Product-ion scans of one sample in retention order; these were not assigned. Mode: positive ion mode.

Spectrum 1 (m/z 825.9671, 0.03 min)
W, ≤ 5 % at m/z 581.933 583.909 673.940 675.981 693.965 694.957 695.937 822.011 823.011.
VS, > 60 % at m/z 825.967.

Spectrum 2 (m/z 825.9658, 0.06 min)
W, ≤ 5 % at m/z 357.905 437.973 469.909 693.945.
M, 5–25 % at m/z 695.941.
VS, > 60 % at m/z 825.970.

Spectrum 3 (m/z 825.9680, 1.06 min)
W, ≤ 5 % at m/z 258.029 340.066 368.030 372.075 378.894 379.032 414.073 478.192 483.052 487.035 511.991 597.026 605.196 610.008 621.117 640.946 677.102 707.086 789.983 792.168.
M, 5–25 % at m/z 549.370 621.625 635.049 688.970 693.945 822.010 822.074.
VS, > 60 % at m/z 825.966.

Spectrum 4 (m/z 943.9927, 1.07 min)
M, 5–25 % at m/z 213.031 258.038 307.046 511.002 525.074 559.540 560.123 563.130 565.952 585.017 590.104 593.017 595.964 610.470 623.098 633.092 634.742 669.087 693.560 759.107 761.046 789.972 813.090 853.000 862.977 904.011 910.003.
VS, > 60 % at m/z 943.999.

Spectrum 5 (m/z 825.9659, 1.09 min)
W, ≤ 5 % at m/z 237.029 239.063 250.051 324.118 358.060 364.048 416.991 426.007 439.107 443.017 454.145 456.480 463.447 474.526 497.019 512.057 563.880 587.896 590.920 591.098 652.932 693.098 695.920 821.988.
M, 5–25 % at m/z 483.559 554.017 823.022.
VS, > 60 % at m/z 825.974.

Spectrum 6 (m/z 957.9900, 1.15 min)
M, 5–25 % at m/z 317.086 349.105 357.174 393.054 423.194 446.021 448.102 485.978 553.915 566.053 601.097 619.170 627.952 651.086 655.522 661.521 680.067 688.946 734.131 740.972 766.988 784.977 804.115 805.074 899.106 903.559 924.025.
VS, > 60 % at m/z 957.985.

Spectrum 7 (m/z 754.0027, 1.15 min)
M, 5–25 % at m/z 243.056 249.164 264.027 273.170 303.019 317.051 352.974 359.052 372.976 384.040 396.038 398.104 416.122 467.002 481.988 483.014 488.169 490.177 496.951 538.007 550.518 553.061 579.920 580.944 595.413 712.955.
S, 25–60 % at m/z 713.952.
VS, > 60 % at m/z 711.955.

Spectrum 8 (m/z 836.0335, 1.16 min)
M, 5–25 % at m/z 215.067 242.051 269.062 273.922 285.012 381.108 396.096 453.148 462.963 472.484 508.247 523.150 560.008 576.957 577.501 587.943 602.935 607.007 607.768 615.169 641.506 731.916 735.954 788.083 793.913 809.003.
VS, > 60 % at m/z 808.013 836.041.

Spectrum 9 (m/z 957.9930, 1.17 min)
M, 5–25 % at m/z 214.994 261.088 296.077 328.070 355.045 357.995 398.293 461.100 480.014 490.026 515.552 547.556 580.952 600.473 621.545 634.877 635.368 659.061 666.995 725.930 738.158 747.981 753.119 804.207 840.876 859.529 903.036.
VS, > 60 % at m/z 957.987.

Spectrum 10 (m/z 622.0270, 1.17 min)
M, 5–25 % at m/z 211.097 227.180 250.162 255.029 262.048 269.110 278.073 281.121 329.196 329.962 354.018 355.070 371.058 393.976 397.083 409.029 415.980 436.504 437.149 455.983 477.993 481.119 510.119 519.113 532.943 593.553.
S, 25–60 % at m/z 540.004.
VS, > 60 % at m/z 622.034.

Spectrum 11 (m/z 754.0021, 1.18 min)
W, ≤ 5 % at m/z 365.095 388.106 480.079 527.053.
M, 5–25 % at m/z 198.072 249.102 280.119 321.047 327.060 336.984 347.147 356.038 363.053 393.119 410.009 451.956 460.509 473.476 488.475 516.060 544.958 566.128 579.948 630.045 712.182 712.955 713.950.
VS, > 60 % at m/z 711.963.

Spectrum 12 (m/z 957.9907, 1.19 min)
M, 5–25 % at m/z 318.023 462.058 498.690 509.012 531.000 535.515 550.099 586.075 599.029 599.651 603.080 643.074 658.081 672.596 681.987 688.015 701.961 702.038 704.831 759.100 776.281 779.141 789.989 809.104 817.083 852.045 901.995.
VS, > 60 % at m/z 957.993.

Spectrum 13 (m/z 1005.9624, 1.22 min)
M, 5–25 % at m/z 151.163 205.064 255.120 311.013 329.112 411.081 432.123 440.825 464.559 483.787 532.052 550.474 557.135 558.002 587.090 603.468 668.118 684.540 703.566 727.011 728.506 731.993 776.075 784.938 800.985 876.844 922.015.
VS, > 60 % at m/z 1005.960.

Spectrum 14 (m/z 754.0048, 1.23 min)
M, 5–25 % at m/z 273.047 285.067 317.900 323.192 334.111 337.260 362.083 374.064 421.079 423.183 439.974 443.091 462.194 470.034 504.020 531.104 537.068 538.992 549.156 579.964 618.043 679.178 710.005 712.216 713.952 733.104.
S, 25–60 % at m/z 712.954.
VS, > 60 % at m/z 711.964.

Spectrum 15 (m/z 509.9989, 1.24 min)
M, 5–25 % at m/z 197.023 210.044 211.060 213.043 245.064 249.276 250.160 258.970 267.087 283.101 287.147 318.924 319.124 320.024 328.064 330.993 348.169 369.111 375.073 380.158 395.474 424.214 451.993 457.101 462.059 466.118.
S, 25–60 % at m/z 423.087.
VS, > 60 % at m/z 249.156.

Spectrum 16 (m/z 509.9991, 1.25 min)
M, 5–25 % at m/z 197.009 198.039 199.049 263.054 267.023 283.125 294.056 295.087 297.107 297.142 320.010 320.263 322.174 331.147 339.220 346.990 355.024 362.055 383.040 395.480 421.153 424.467 426.936 433.474 480.159 508.162.
S, 25–60 % at m/z 229.994.
VS, > 60 % at m/z 249.159.

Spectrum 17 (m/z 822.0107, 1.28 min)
M, 5–25 % at m/z 190.065 286.067 292.101 345.152 349.058 384.024 398.034 420.508 461.031 463.014 485.129 491.486 514.052 522.983 538.522 553.962 581.084 582.810 590.125 603.032 606.118 618.376 619.965 634.135 662.984 693.952 713.496.
VS, > 60 % at m/z 822.014.

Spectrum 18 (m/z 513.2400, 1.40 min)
M, 5–25 % at m/z 186.037 191.055 216.012 225.003 227.046 227.168 243.050 249.087 250.159 253.043 255.133 258.074 281.054 284.093 287.069 288.995 290.108 293.072 295.201 301.097 311.073 331.211 337.116 347.014 402.033 420.057 429.034.
VS, > 60 % at m/z 249.156.

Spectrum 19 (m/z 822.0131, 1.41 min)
M, 5–25 % at m/z 285.155 332.069 361.019 383.108 387.164 391.183 399.120 412.117 441.514 457.094 471.088 493.952 497.532 503.230 557.092 588.125 612.953 617.459 629.135 633.147 652.978 693.978 694.047 719.854 722.133.
S, 25–60 % at m/z 332.172 458.005.
VS, > 60 % at m/z 822.003.

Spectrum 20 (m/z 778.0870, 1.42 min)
M, 5–25 % at m/z 260.950 261.048 266.067 284.988 295.103 307.936 324.047 325.160 340.919 427.261 462.064 465.554 480.020 493.033 512.057 530.013 542.073 559.079 559.927 565.140 651.085 657.072 667.969 694.991 715.092 733.003.
S, 25–60 % at m/z 397.082.
VS, > 60 % at m/z 693.990.

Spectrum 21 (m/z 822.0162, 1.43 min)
M, 5–25 % at m/z 269.062 287.068 326.125 327.043 349.097 352.879 398.958 409.057 430.929 458.983 462.091 469.934 482.064 498.012 520.110 540.126 563.057 572.080 577.540 578.970 602.920 620.094 634.094 652.018 693.967 742.115.
S, 25–60 % at m/z 533.631.
VS, > 60 % at m/z 822.011.

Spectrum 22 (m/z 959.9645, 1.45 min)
M, 5–25 % at m/z 213.015 237.074 251.057 405.120 407.070 417.972 428.032 453.497 480.977 498.506 513.029 525.946 538.965 552.969 597.116 635.034 636.544 652.875 667.268 676.116 692.035 701.557 704.049 720.945 908.994 942.007 958.214.
VS, > 60 % at m/z 957.997.

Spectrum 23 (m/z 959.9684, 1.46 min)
M, 5–25 % at m/z 224.980 247.021 345.189 357.105 427.088 454.974 461.535 464.888 507.186 518.471 528.018 535.040 592.056 594.504 621.906 650.452 679.677 694.960 702.925 704.941 789.004 795.067 827.963 868.147 922.021 922.253 958.157.
VS, > 60 % at m/z 957.995.

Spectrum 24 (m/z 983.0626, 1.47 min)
M, 5–25 % at m/z 222.002 255.125 274.089 278.967 281.056 299.067 338.115 340.913 407.094 449.135 457.124 471.194 491.998 494.095 530.036 562.951 573.564 594.558 597.078 615.067 641.256 646.979 675.416 724.444 753.129 765.057 923.006.
VS, > 60 % at m/z 921.999.

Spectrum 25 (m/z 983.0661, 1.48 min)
M, 5–25 % at m/z 238.112 297.134 325.105 325.984 399.149 431.082 454.068 473.171 488.986 506.534 519.959 539.954 562.114 633.485 667.898 686.482 690.114 723.040 730.992 735.094 736.944 752.127 754.884 799.926 924.009 943.978.
S, 25–60 % at m/z 923.015.
VS, > 60 % at m/z 922.004.

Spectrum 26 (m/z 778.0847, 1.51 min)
M, 5–25 % at m/z 249.027 348.077 377.110 386.082 387.991 404.033 415.992 417.047 422.077 428.129 436.153 445.125 453.086 464.003 477.182 490.927 548.971 553.099 559.075 570.109 589.947 596.046 613.031 615.027 631.970 694.988 731.060.
VS, > 60 % at m/z 693.994.

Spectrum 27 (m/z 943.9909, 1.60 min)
M, 5–25 % at m/z 247.127 309.077 330.016 343.006 348.066 399.124 413.032 451.994 480.487 480.986 545.195 563.034 563.072 618.075 624.008 627.094 646.428 723.887 727.050 736.136 738.132 790.011 808.010 810.576 880.787 902.000.
S, 25–60 % at m/z 576.179.
VS, > 60 % at m/z 944.002.

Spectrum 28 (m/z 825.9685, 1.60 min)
W, ≤ 5 % at m/z 367.118 373.173 401.176 415.064 432.045 441.146 479.079 504.453 508.907 518.527 524.036 533.028 545.998 550.561 550.895 563.496 571.009 582.989 609.128 621.994 629.147 676.613 771.029 814.497 824.015.
M, 5–25 % at m/z 512.038 822.012.
VS, > 60 % at m/z 825.968.

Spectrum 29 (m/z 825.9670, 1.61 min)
W, ≤ 5 % at m/z 224.069 289.101 377.101 382.078 395.067 399.130 401.008 428.003 453.025 478.173 478.920 482.061 489.947 503.509 510.473 556.953 562.167 572.001 581.928 581.986 654.177 693.989 774.063 823.016 824.027.
M, 5–25 % at m/z 693.940 822.013.
VS, > 60 % at m/z 825.966.

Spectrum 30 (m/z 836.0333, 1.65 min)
M, 5–25 % at m/z 234.131 259.944 266.083 326.044 327.155 346.945 354.119 395.225 426.992 429.035 456.923 488.006 506.441 526.555 565.097 572.407 585.578 593.017 602.527 602.967 637.106 648.072 676.019 681.977 801.068.
S, 25–60 % at m/z 809.022.
VS, > 60 % at m/z 807.995 836.042.

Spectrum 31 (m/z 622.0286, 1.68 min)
M, 5–25 % at m/z 192.067 242.065 251.125 254.027 260.101 267.100 285.047 285.113 301.021 318.126 337.070 363.055 365.056 391.975 393.971 411.983 413.976 415.992 426.180 427.121 448.039 469.065 473.073 477.996 539.998 558.024 619.253.
VS, > 60 % at m/z 622.027.

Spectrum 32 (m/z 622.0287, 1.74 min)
M, 5–25 % at m/z 218.044 230.067 268.987 269.138 282.024 282.080 285.131 286.940 331.083 332.079 343.071 356.990 398.076 400.926 423.060 435.126 465.164 477.982 497.012 499.608 502.991 515.011 535.008 540.012 567.144 589.950 620.148.
VS, > 60 % at m/z 622.033.

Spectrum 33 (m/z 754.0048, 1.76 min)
M, 5–25 % at m/z 198.034 225.032 274.093 330.085 348.022 351.040 377.107 388.987 392.069 395.064 414.002 456.682 468.043 488.461 497.024 511.487 518.534 532.982 575.112 582.103 604.972 666.829 712.089 712.967 714.101 716.978.
S, 25–60 % at m/z 713.942.
VS, > 60 % at m/z 711.954.

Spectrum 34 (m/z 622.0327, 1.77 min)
M, 5–25 % at m/z 271.025 288.083 295.101 328.994 336.957 345.010 362.122 378.010 393.969 394.003 395.977 400.028 413.263 413.984 417.105 419.021 429.093 470.986 473.061 481.000 501.900 514.079 539.995 581.151 597.099 620.177.
S, 25–60 % at m/z 540.027.
VS, > 60 % at m/z 622.030.

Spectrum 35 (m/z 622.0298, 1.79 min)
M, 5–25 % at m/z 183.032 202.117 215.975 261.038 279.125 287.936 301.330 311.975 323.022 324.079 325.089 342.160 350.907 364.105 371.977 415.076 418.939 420.008 450.475 475.986 476.099 477.055 497.010 498.995 540.015 558.010 584.959.
VS, > 60 % at m/z 622.030.

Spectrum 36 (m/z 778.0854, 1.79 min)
M, 5–25 % at m/z 291.009 371.043 384.137 395.087 412.074 420.125 422.004 423.055 436.875 451.021 480.049 483.016 484.957 489.985 506.027 508.365 527.542 530.992 541.943 559.894 596.203 620.988 651.014 694.048 695.019 704.971 775.985.
VS, > 60 % at m/z 693.988.

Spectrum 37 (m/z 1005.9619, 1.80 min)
M, 5–25 % at m/z 240.047 259.939 323.049 361.076 391.162 430.067 448.903 475.061 484.240 510.001 517.984 525.858 545.490 556.121 582.966 591.223 612.098 622.134 700.029 753.411 772.358 789.985 840.020 870.836 892.029 922.005 943.971.
VS, > 60 % at m/z 1005.966.

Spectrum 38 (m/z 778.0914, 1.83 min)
M, 5–25 % at m/z 259.944 299.079 320.001 322.031 327.056 395.123 398.996 405.023 416.091 419.088 428.109 428.463 450.135 475.053 481.978 490.954 492.976 506.033 531.094 538.030 553.991 561.976 568.019 646.136 694.991 721.185 736.035.
VS, > 60 % at m/z 693.992.

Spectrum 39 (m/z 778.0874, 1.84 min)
M, 5–25 % at m/z 259.935 321.243 323.045 334.046 413.130 415.026 434.927 448.929 456.102 457.464 475.979 481.028 493.137 519.547 520.023 527.498 529.962 531.985 532.075 547.046 558.088 572.937 625.966 694.996 733.943 748.276 757.971.
VS, > 60 % at m/z 693.988.

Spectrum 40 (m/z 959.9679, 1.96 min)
M, 5–25 % at m/z 277.947 333.046 349.093 409.151 442.483 489.490 498.980 511.978 514.573 528.974 547.919 593.112 632.441 649.999 663.155 663.931 670.322 673.272 677.975 680.426 683.973 684.986 706.043 763.008 765.229 777.033 820.208.
VS, > 60 % at m/z 957.990.

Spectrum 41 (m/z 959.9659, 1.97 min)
M, 5–25 % at m/z 310.096 373.182 415.997 438.010 517.179 542.458 578.589 583.993 585.106 588.938 594.101 594.961 609.488 622.890 648.067 651.603 662.548 679.310 687.957 688.512 690.083 698.570 752.934 774.826 790.023 888.997 922.958.
VS, > 60 % at m/z 957.986.

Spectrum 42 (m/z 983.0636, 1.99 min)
M, 5–25 % at m/z 225.110 237.955 259.945 285.056 297.128 377.022 427.068 442.504 497.051 535.008 555.007 556.959 558.095 561.001 561.047 564.843 585.117 586.977 598.042 609.466 641.112 655.402 656.517 721.058 921.196 923.033 924.039.
VS, > 60 % at m/z 922.010.

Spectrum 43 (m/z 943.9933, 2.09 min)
M, 5–25 % at m/z 237.077 252.041 325.007 408.009 417.068 419.015 423.475 457.317 526.556 530.613 543.047 563.520 583.057 589.133 615.137 620.025 623.073 647.948 652.995 656.081 657.948 674.406 685.000 732.036 748.070 780.920 827.154.
VS, > 60 % at m/z 943.988.

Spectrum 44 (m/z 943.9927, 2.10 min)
M, 5–25 % at m/z 287.062 387.055 424.974 437.119 442.494 476.998 479.576 488.081 531.553 537.091 537.199 538.935 558.042 560.065 573.967 590.417 658.884 691.989 696.516 696.979 704.200 766.091 787.116 793.050 817.120 901.997 903.041.
VS, > 60 % at m/z 943.999.

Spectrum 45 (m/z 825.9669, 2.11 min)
W, ≤ 5 % at m/z 227.125 229.099 318.105 323.108 335.146 337.896 345.094 347.100 377.041 384.108 392.128 436.099 456.795 467.019 475.107 485.463 513.087 549.142 583.083 590.088 593.158 644.061 694.158 755.981.
M, 5–25 % at m/z 693.951 822.026 823.023.
VS, > 60 % at m/z 825.971.

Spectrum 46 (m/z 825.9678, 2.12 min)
W, ≤ 5 % at m/z 230.090 303.070 335.106 372.074 402.826 446.965 457.040 461.539 469.033 469.070 487.103 500.505 507.063 507.439 516.068 531.949 568.519 577.019 581.095 624.970 705.939 729.920 735.042.
M, 5–25 % at m/z 465.192 609.442 822.005 823.011.
VS, > 60 % at m/z 825.964.

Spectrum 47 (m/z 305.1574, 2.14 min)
M, 5–25 % at m/z 177.165 179.002 179.105 194.046 196.074 200.077 212.092 214.101 220.000 227.101 237.014 243.066 270.080 303.140 303.286.
VS, > 60 % at m/z 305.158.

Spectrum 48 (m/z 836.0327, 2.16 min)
M, 5–25 % at m/z 249.037 252.088 277.023 330.104 370.971 380.097 403.109 405.043 448.117 479.562 492.042 506.097 507.036 507.959 519.018 550.119 560.979 610.134 650.063 661.091 670.076 671.958 771.069 798.161 809.006 812.014.
VS, > 60 % at m/z 808.013 836.034.

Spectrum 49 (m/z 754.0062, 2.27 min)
W, ≤ 5 % at m/z 296.109.
M, 5–25 % at m/z 227.038 247.138 281.101 330.108 341.172 367.954 369.138 415.096 421.145 477.158 489.059 494.037 496.042 498.139 505.554 506.095 508.085 555.117 567.044 584.132 635.168 655.989 706.204 713.965 714.949 715.503.
VS, > 60 % at m/z 711.962.

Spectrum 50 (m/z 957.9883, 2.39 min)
M, 5–25 % at m/z 223.029 247.016 261.060 268.042 321.966 351.107 373.196 424.466 446.083 502.108 527.602 528.107 545.212 554.083 614.574 622.447 648.099 649.065 650.061 658.122 667.042 688.175 712.185 863.685 886.141 920.194 920.234.
VS, > 60 % at m/z 957.992.

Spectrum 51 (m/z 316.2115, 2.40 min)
M, 5–25 % at m/z 183.033 184.170 184.186 190.059 197.116 198.076 199.105 200.034 203.104 207.094 214.145 219.001 221.008 222.079 227.062 227.138 231.003 252.098 254.988 255.207 261.058 279.054 281.155 285.006 291.037 301.222 314.180.
VS, > 60 % at m/z 316.210.

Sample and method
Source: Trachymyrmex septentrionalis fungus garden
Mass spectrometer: maXis
Run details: method: C18 reversed phase, ESI, maXis Q-TOF; material: fungus garden; extract: dichloromethane/methanol
Study: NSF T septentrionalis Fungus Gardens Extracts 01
